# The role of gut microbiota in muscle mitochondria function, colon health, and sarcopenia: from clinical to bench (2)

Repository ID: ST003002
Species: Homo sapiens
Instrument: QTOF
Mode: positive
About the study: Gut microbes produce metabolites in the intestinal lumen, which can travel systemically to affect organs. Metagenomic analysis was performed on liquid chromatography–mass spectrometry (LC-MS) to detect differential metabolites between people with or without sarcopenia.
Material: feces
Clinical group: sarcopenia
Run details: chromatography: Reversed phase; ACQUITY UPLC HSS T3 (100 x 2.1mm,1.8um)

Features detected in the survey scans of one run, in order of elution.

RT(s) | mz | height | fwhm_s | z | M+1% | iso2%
153 | 263.142 | 6.9e2 | 5 | - | - | -
153 | 160.992 | 5.8e2 | 4 | - | - | -
153 | 160.097 | 5.7e2 | 2 | - | - | -
153 | 267.017 | 5.1e2 | 3 | - | - | -
153 | 107.086 | 3.0e2 | 7 | - | - | -
153 | 248.023 | 4.7e2 | 2 | - | - | -
153 | 189.016 | 4.4e2 | 2 | - | - | -
154 | 120.081 | 1.2e3 | 4 | - | - | -
154 | 190.049 | 7.1e2 | 6 | - | - | -
154 | 151.075 | 9.2e2 | 34 | - | - | -
154 | 295.115 | 4.2e2 | 4 | - | - | -
155 | 211.095 | 1.1e3 | 38 | - | - | -
155 | 326.037 | 5.6e2 | 3 | - | - | -
155 | 239.127 | 4.1e2 | 20 | - | - | -
155 | 217.155 | 4.0e2 | 2 | - | - | -
155 | 225.074 | 3.7e2 | 4 | - | - | -
156 | 281.149 | 1.2e3 | 4 | - | - | -
156 | 316.223 | 6.3e2 | 4 | - | - | -
156 | 81.033 | 6.2e2 | 55 | - | - | -
156 | 314.181 | 1.0e3 | 3 | - | - | -
156 | 308.112 | 5.5e2 | 5 | - | - | -
156 | 139.075 | 5.1e2 | 55 | - | - | -
157 | 69.995 | 5.9e2 | 61 | - | - | -
157 | 297.153 | 4.7e2 | 2 | - | - | -
157 | 207.149 | 4.2e2 | 2 | - | - | -
157 | 235.095 | 3.2e2 | 10 | - | - | -
158 | 331.949 | 3.1e2 | 8 | - | - | -
158 | 285.144 | 8.9e2 | 3 | - | - | -
158 | 210.112 | 4.0e2 | 2 | - | - | -
158 | 141.006 | 3.1e2 | 8 | - | - | -
159 | 427.206 | 7.1e2 | 8 | - | - | -
159 | 181.086 | 5.8e2 | 15 | - | - | -
159 | 338.967 | 4.0e2 | 3 | - | - | -
159 | 69.516 | 3.1e2 | 7 | - | - | -
159 | 271.114 | 3.0e2 | 4 | - | - | -
159 | 177.054 | 1.1e3 | 4 | - | - | -
159 | 348.105 | 9.0e2 | 4 | - | - | -
159 | 336.228 | 6.2e2 | 4 | - | - | -
159 | 342.238 | 4.3e2 | 7 | - | - | -
159 | 138.055 | 4.1e2 | 3 | - | - | -
160 | 290.103 | 6.7e2 | 2 | - | - | -
160 | 256.116 | 5.7e2 | 2 | - | - | -
160 | 89.060 | 5.6e2 | 2 | - | - | -
160 | 477.096 | 5.4e2 | 3 | - | - | -
160 | 393.102 | 4.5e2 | 2 | - | - | -
160 | 295.121 | 3.7e2 | 4 | - | - | -
160 | 115.956 | 3.0e2 | 7 | - | - | -
160 | 111.080 | 2.8e2 | 5 | - | - | -
160 | 277.127 | 2.7e2 | 2 | - | - | -
161 | 353.206 | 4.6e2 | 2 | - | - | -
161 | 263.140 | 8.7e2 | 12 | - | - | -
161 | 460.276 | 5.8e2 | 2 | - | - | -
161 | 316.174 | 3.5e2 | 2 | - | - | -
162 | 136.075 | 3.8e2 | 5 | - | - | -
162 | 222.171 | 7.7e2 | 4 | - | - | -
162 | 141.091 | 7.2e2 | 49 | - | - | -
163 | 297.143 | 1.1e3 | 3 | - | - | -
163 | 85.065 | 3.6e2 | 19 | - | - | -
163 | 338.967 | 3.0e2 | 2 | - | - | -
163 | 254.139 | 5.1e2 | 3 | - | - | -
163 | 359.228 | 4.8e2 | 3 | - | - | -
163 | 107.049 | 3.2e2 | 6 | - | - | -
163 | 156.978 | 2.9e2 | 8 | - | - | -
164 | 195.101 | 9.5e2 | 31 | - | - | -
164 | 193.084 | 6.7e2 | 52 | - | - | -
164 | 155.070 | 4.3e2 | 36 | - | - | -
164 | 314.174 | 3.8e2 | 2 | - | - | -
164 | 84.081 | 2.8e2 | 2 | - | - | -
164 | 213.112 | 9.6e2 | 43 | - | - | -
164 | 377.180 | 4.5e2 | 4 | - | - | -
164 | 288.191 | 3.9e2 | 4 | - | - | -
164 | 153.054 | 3.8e2 | 6 | - | - | -
165 | 260.103 | 6.9e2 | 3 | - | - | -
165 | 300.095 | 5.1e2 | 2 | - | - | -
165 | 253.105 | 1.0e3 | 39 | - | - | -
165 | 242.103 | 7.0e2 | 3 | - | - | -
165 | 263.030 | 4.8e2 | 2 | - | - | -
165 | 295.116 | 4.5e2 | 26 | - | - | -
165 | 264.135 | 4.3e2 | 2 | - | - | -
165 | 146.060 | 3.5e2 | 2 | - | - | -
165 | 103.054 | 3.2e2 | 2 | - | - | -
166 | 180.102 | 1.2e3 | 3 | - | - | -
166 | 85.029 | 8.9e2 | 6 | - | - | -
166 | 207.065 | 5.2e2 | 3 | - | - | -
166 | 86.061 | 4.8e2 | 3 | - | - | -
166 | 132.102 | 3.3e2 | 3 | - | - | -
166 | 137.060 | 1.2e3 | 7 | - | - | -
166 | 169.085 | 1.1e3 | 43 | - | - | -
166 | 290.100 | 8.4e2 | 2 | - | - | -
166 | 210.113 | 7.4e2 | 2 | - | - | -
166 | 334.212 | 6.8e2 | 3 | - | - | -
166 | 197.079 | 5.6e2 | 22 | - | - | -
166 | 216.123 | 4.8e2 | 2 | - | - | -
166 | 288.084 | 4.8e2 | 2 | - | - | -
166 | 315.135 | 3.8e2 | 9 | - | - | -
166 | 122.096 | 3.0e2 | 3 | - | - | -
167 | 165.054 | 1.2e3 | 3 | - | - | -
167 | 367.149 | 8.8e2 | 3 | - | - | -
167 | 259.076 | 5.9e2 | 2 | - | - | -
167 | 183.065 | 5.3e2 | 3 | - | - | -
